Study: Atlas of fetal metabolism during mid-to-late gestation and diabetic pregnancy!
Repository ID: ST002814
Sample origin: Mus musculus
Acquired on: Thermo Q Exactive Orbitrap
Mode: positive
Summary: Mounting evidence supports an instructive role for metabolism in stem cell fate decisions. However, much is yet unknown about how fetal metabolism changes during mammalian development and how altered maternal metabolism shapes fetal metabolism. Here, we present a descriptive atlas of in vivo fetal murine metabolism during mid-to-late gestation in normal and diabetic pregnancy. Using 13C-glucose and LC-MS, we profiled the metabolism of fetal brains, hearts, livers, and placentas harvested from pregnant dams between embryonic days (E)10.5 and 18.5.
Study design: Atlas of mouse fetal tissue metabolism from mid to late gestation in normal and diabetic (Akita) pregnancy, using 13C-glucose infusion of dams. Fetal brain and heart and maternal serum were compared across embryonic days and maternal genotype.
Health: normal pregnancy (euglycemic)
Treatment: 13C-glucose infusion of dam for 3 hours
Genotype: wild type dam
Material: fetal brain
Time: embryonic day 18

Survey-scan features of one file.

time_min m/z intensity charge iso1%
2.88 297.144 1.7e4 - -
2.88 282.404 1.7e4 - -
2.88 104.083 1.4e4 - -
2.88 144.927 1.4e4 - -
2.88 231.116 1.3e4 - -
2.88 291.068 1.0e4 - -
2.88 177.054 9.3e3 - -
2.94 148.133 9.7e4 - -
2.94 380.086 4.5e4 - -
2.94 118.122 1.4e4 - -
2.94 185.092 1.2e4 - -
2.94 269.149 8.9e3 - -
2.99 189.123 1.0e5 - -
2.99 286.103 8.6e4 1 12
2.99 154.061 3.0e4 - -
2.99 240.102 2.1e4 - -
2.99 280.129 2.0e4 - -
2.99 109.032 1.8e4 - -
2.99 212.115 1.6e4 - -
2.99 212.071 1.3e4 - -
2.99 171.172 1.0e4 - -
3.05 168.065 1.4e5 1 9
3.05 462.151 3.4e4 - -
3.05 229.082 3.3e4 - -
3.05 150.055 2.4e4 - -
3.05 251.063 2.3e4 - -
3.05 273.144 1.7e4 - -
3.05 117.055 1.5e4 - -
3.05 236.167 1.3e4 - -
3.05 308.085 1.1e4 - -
3.05 215.164 1.0e4 - -
3.11 281.295 1.5e5 - -
3.11 212.128 1.1e5 - -
3.11 168.102 3.7e4 - -
3.11 219.018 2.7e4 - -
3.11 295.310 1.4e4 - -
3.11 273.045 1.3e4 - -
3.11 232.192 1.1e4 - -
3.11 232.248 9.0e3 - -
3.16 377.145 3.2e4 - -
